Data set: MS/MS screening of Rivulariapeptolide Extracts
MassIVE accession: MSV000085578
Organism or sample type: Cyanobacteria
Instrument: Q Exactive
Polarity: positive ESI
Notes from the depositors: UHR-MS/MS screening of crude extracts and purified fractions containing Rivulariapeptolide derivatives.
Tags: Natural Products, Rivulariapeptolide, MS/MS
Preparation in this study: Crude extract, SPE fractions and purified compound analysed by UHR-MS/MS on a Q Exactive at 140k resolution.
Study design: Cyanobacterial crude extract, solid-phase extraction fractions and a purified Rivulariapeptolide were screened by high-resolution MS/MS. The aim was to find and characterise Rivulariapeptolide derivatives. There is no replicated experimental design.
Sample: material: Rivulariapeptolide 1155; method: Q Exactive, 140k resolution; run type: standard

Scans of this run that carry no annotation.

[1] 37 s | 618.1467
(618.145 1.00) (414.034 0.33) (462.139 0.32) (546.160 0.28) (572.139 0.22) (600.134 0.20) (486.139 0.14) (342.050 0.14) (458.144 0.10) (528.149 0.07) (432.044 0.07) (298.060 0.06) (554.129 0.06) (90.977 0.05) (399.107 0.05) (360.060 0.05) (386.039 0.04) (582.124 0.04) (556.144 0.04) (368.029 0.04) (504.150 0.04) (326.055 0.03) (226.951 0.03) (158.964 0.03) (324.039 0.03) (574.154 0.03) (444.128 0.02) (590.150 0.02)

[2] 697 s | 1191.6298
(436.243 1.00) (602.317 0.18) (168.102 0.14) (352.186 0.10) (223.144 0.10) (251.138 0.09) (408.248 0.08) (576.302 0.08) (417.212 0.06) (140.107 0.05) (420.191 0.04) (241.154 0.03) (620.327 0.02)

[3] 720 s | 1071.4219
(500.101 1.00) (243.113 0.49) (268.129 0.27) (230.000 0.27) (215.118 0.19) (437.240 0.19) (271.165 0.13) (499.106 0.09) (419.229 0.09) (583.138 0.09) (120.081 0.08) (498.103 0.07) (326.150 0.07) (187.123 0.06) (375.074 0.04) (228.002 0.03) (170.118 0.03) (167.082 0.03) (298.155 0.03) (388.037 0.03) (244.116 0.03) (336.192 0.02)

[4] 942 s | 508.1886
(223.064 1.00) (297.082 0.63) (299.062 0.63) (355.070 0.51) (167.055 0.30) (371.101 0.26) (149.045 0.17) (429.089 0.12) (281.051 0.11) (359.029 0.09) (225.043 0.04) (373.080 0.03) (285.010 0.03) (445.120 0.03) (91.950 0.03)

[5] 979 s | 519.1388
(299.062 1.00) (415.037 0.21) (167.055 0.19) (281.051 0.18) (149.045 0.14) (344.976 0.11) (359.028 0.11) (239.095 0.07) (223.064 0.05) (221.084 0.05) (91.058 0.04) (283.030 0.02)

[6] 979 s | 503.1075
(299.062 1.00) (415.037 0.31) (167.055 0.27) (149.045 0.19) (281.051 0.13) (344.976 0.11) (239.095 0.10) (359.028 0.08) (221.084 0.05) (91.058 0.05) (121.029 0.05) (367.992 0.03) (322.078 0.02) (503.108 0.02)

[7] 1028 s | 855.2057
(855.206 1.00) (357.067 0.17) (355.070 0.10) (358.066 0.09) (356.069 0.08) (373.098 0.06) (359.064 0.05) (361.025 0.05) (299.062 0.05) (301.058 0.04) (431.086 0.04) (223.064 0.04) (432.084 0.03) (374.097 0.03) (371.101 0.03) (372.100 0.03) (362.024 0.03) (359.028 0.03) (300.061 0.03) (360.028 0.03) (225.060 0.02) (375.077 0.02) (358.070 0.02) (433.082 0.02) (91.058 0.02) (302.058 0.02) (224.063 0.02) (359.070 0.02)

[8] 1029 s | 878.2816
(355.070 1.00) (371.102 0.40) (542.121 0.36) (299.062 0.33) (429.089 0.29) (445.120 0.20) (359.057 0.18) (541.121 0.17) (223.064 0.15) (359.029 0.14) (433.076 0.13) (434.076 0.09) (503.108 0.07) (467.102 0.07) (468.102 0.07) (167.056 0.07) (192.811 0.06) (566.221 0.06) (323.273 0.06) (673.339 0.06) (373.080 0.06) (836.345 0.05) (561.889 0.05) (737.199 0.05) (204.121 0.05) (871.791 0.05) (732.854 0.05) (149.045 0.05)

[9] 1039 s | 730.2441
(355.070 1.00) (429.089 0.81) (371.101 0.46) (359.029 0.42) (223.064 0.37) (297.082 0.26) (445.120 0.25) (542.120 0.24) (299.061 0.18) (373.081 0.18) (467.102 0.11) (285.038 0.09) (286.038 0.08) (468.103 0.08) (211.019 0.08) (167.056 0.08) (216.923 0.08) (541.121 0.06) (225.043 0.06) (627.696 0.06) (378.340 0.06) (380.093 0.05) (417.921 0.05) (210.869 0.05) (223.919 0.05) (187.954 0.05) (636.611 0.05) (151.828 0.05)

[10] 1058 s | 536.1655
(299.061 1.00) (415.036 0.25) (281.051 0.15) (167.055 0.12) (503.107 0.11) (359.028 0.10) (149.045 0.09) (239.095 0.07) (223.063 0.05) (344.976 0.04) (221.084 0.04)

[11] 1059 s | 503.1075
(299.061 1.00) (415.036 0.31) (167.055 0.26) (149.045 0.19) (359.028 0.14) (344.976 0.11) (239.095 0.11) (281.051 0.10) (91.058 0.05) (221.084 0.04) (503.106 0.04) (447.347 0.02)

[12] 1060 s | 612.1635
(355.070 1.00) (299.062 0.84) (223.064 0.50) (297.082 0.41) (371.101 0.12) (281.051 0.10) (373.080 0.09) (357.067 0.05) (225.043 0.04) (239.095 0.03) (322.078 0.03) (306.688 0.02) (474.393 0.02) (329.185 0.02) (404.050 0.02) (551.094 0.02) (438.075 0.02) (285.009 0.02) (523.814 0.02)

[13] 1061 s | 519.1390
(299.062 1.00) (167.055 0.21) (415.037 0.20) (149.045 0.15) (281.051 0.14) (344.976 0.12) (359.028 0.10) (239.095 0.07) (223.064 0.05) (91.058 0.05) (221.084 0.03) (322.078 0.02)

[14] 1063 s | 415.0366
(415.037 1.00) (344.976 0.56) (91.058 0.21) (119.086 0.06) (114.074 0.06) (367.992 0.06) (82.945 0.06) (218.920 0.05) (200.952 0.04) (326.965 0.03) (212.891 0.03) (371.459 0.03) (90.977 0.03) (271.944 0.02) (161.101 0.02) (324.698 0.02) (111.009 0.02) (255.112 0.02) (348.034 0.02) (214.040 0.02) (319.289 0.02) (211.051 0.02) (381.268 0.02) (179.956 0.02) (76.031 0.02) (198.831 0.02) (184.941 0.02) (190.924 0.02)

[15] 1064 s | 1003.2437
(1003.244 1.00) (355.070 0.44) (357.067 0.43) (356.069 0.35) (301.058 0.26) (358.066 0.24) (361.025 0.20) (359.028 0.17) (373.098 0.15) (299.062 0.15) (431.085 0.14) (429.089 0.14) (300.061 0.13) (223.064 0.12) (372.100 0.10) (430.089 0.10) (371.101 0.10) (91.058 0.10) (281.051 0.09) (433.083 0.08) (360.028 0.08) (374.098 0.08) (239.095 0.08) (363.022 0.07) (302.058 0.07) (432.085 0.07) (362.025 0.07) (375.095 0.07)

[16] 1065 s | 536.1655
(299.062 1.00) (415.037 0.24) (281.051 0.14) (167.055 0.12) (503.108 0.11) (359.028 0.10) (149.045 0.09) (239.095 0.07) (223.064 0.05) (344.977 0.04) (221.084 0.03) (297.083 0.02)

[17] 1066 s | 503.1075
(299.062 1.00) (415.037 0.30) (167.056 0.25) (359.029 0.19) (281.051 0.17) (149.045 0.14) (344.977 0.13) (239.095 0.13) (91.058 0.07) (221.085 0.06) (503.108 0.04) (341.018 0.02)

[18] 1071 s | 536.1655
(299.062 1.00) (415.037 0.23) (281.051 0.14) (167.056 0.12) (503.108 0.10) (359.029 0.10) (149.045 0.09) (239.095 0.07) (344.977 0.04) (223.064 0.04) (221.085 0.03) (283.030 0.02)

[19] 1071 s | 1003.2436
(1003.245 1.00) (355.070 0.56) (357.067 0.55) (356.069 0.40) (358.066 0.28) (299.062 0.27) (361.026 0.23) (431.086 0.23) (359.029 0.22) (373.099 0.19) (430.089 0.17) (371.101 0.16) (301.059 0.15) (300.062 0.14) (372.101 0.14) (429.089 0.13) (358.072 0.12) (359.064 0.11) (223.064 0.11) (432.086 0.11) (362.025 0.10) (433.083 0.09) (357.074 0.08) (91.058 0.07) (375.078 0.07) (360.028 0.07) (167.056 0.07) (302.058 0.07)

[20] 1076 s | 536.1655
(299.062 1.00) (415.037 0.25) (281.051 0.17) (503.108 0.11) (167.055 0.11) (359.028 0.10) (149.045 0.09) (239.095 0.06) (223.064 0.05) (344.976 0.04) (221.084 0.04) (297.082 0.02) (283.030 0.02)

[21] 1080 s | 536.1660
(299.062 1.00) (415.037 0.25) (281.052 0.11) (503.108 0.11) (167.056 0.11) (359.029 0.10) (149.045 0.06) (239.095 0.06) (223.064 0.04) (344.977 0.04) (221.085 0.03) (322.078 0.03) (519.140 0.02)

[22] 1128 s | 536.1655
(299.061 1.00) (415.036 0.24) (281.051 0.14) (167.055 0.13) (503.107 0.12) (359.028 0.10) (149.045 0.09) (239.095 0.07) (344.976 0.05) (223.063 0.04) (221.084 0.03) (283.030 0.02) (297.082 0.02)

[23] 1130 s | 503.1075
(299.062 1.00) (415.037 0.36) (167.056 0.30) (149.045 0.21) (359.028 0.16) (344.976 0.16) (239.095 0.14) (281.051 0.14) (221.084 0.06) (91.058 0.06) (283.030 0.04) (503.108 0.03)

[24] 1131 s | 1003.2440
(1003.244 1.00) (357.067 0.28) (355.070 0.19) (356.069 0.17) (431.086 0.12) (373.098 0.11) (299.062 0.10) (358.067 0.10) (361.025 0.08) (429.089 0.08) (300.061 0.08) (371.102 0.07) (432.086 0.07) (359.029 0.06) (359.064 0.06) (372.101 0.06) (362.025 0.06) (358.071 0.05) (430.088 0.05) (301.059 0.05) (91.058 0.05) (360.028 0.05) (374.098 0.04) (375.078 0.03) (223.064 0.03) (302.058 0.03) (225.060 0.03) (239.095 0.03)

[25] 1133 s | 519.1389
(299.062 1.00) (415.037 0.21) (167.055 0.18) (281.051 0.17) (149.045 0.16) (344.977 0.12) (359.029 0.10) (239.095 0.07) (91.058 0.05) (221.084 0.04) (223.064 0.04)

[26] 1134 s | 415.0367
(415.037 1.00) (344.977 0.67) (91.058 0.24) (218.920 0.05) (187.131 0.04) (241.821 0.04) (193.880 0.04) (374.855 0.03) (156.134 0.03) (247.876 0.03) (149.105 0.03) (150.017 0.03) (365.997 0.03) (119.086 0.03) (81.990 0.03) (142.084 0.03) (273.072 0.03) (377.003 0.03) (375.890 0.03) (230.790 0.03) (372.979 0.03) (299.711 0.03) (150.044 0.03) (308.679 0.03) (362.905 0.03) (112.002 0.03) (156.050 0.03)

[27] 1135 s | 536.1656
(299.062 1.00) (415.037 0.24) (281.051 0.15) (167.055 0.12) (503.107 0.11) (359.028 0.10) (149.045 0.09) (239.095 0.07) (344.976 0.05) (223.064 0.05) (221.084 0.03) (283.030 0.02) (91.058 0.02) (297.082 0.02)

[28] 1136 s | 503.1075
(299.062 1.00) (415.037 0.37) (167.056 0.25) (149.045 0.22) (359.029 0.20) (281.051 0.15) (239.095 0.13) (344.976 0.12) (221.084 0.07) (503.108 0.05) (91.058 0.04)

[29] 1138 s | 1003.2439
(1003.244 1.00) (357.067 0.27) (356.069 0.22) (355.070 0.22) (299.062 0.14) (359.028 0.12) (358.066 0.11) (371.102 0.09) (361.025 0.09) (373.098 0.09) (429.089 0.08) (431.086 0.07) (301.058 0.06) (372.101 0.06) (358.071 0.06) (223.064 0.06) (91.058 0.05) (300.061 0.05) (432.086 0.05) (374.098 0.05) (360.028 0.05) (362.025 0.05) (430.089 0.05) (281.051 0.04) (359.064 0.03) (225.061 0.03) (360.033 0.03) (375.078 0.03)

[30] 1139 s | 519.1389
(299.062 1.00) (415.037 0.22) (167.055 0.16) (281.051 0.15) (149.045 0.13) (359.028 0.12) (344.976 0.09) (239.095 0.09) (221.084 0.04) (91.058 0.04) (223.064 0.03) (225.043 0.02) (114.074 0.02)
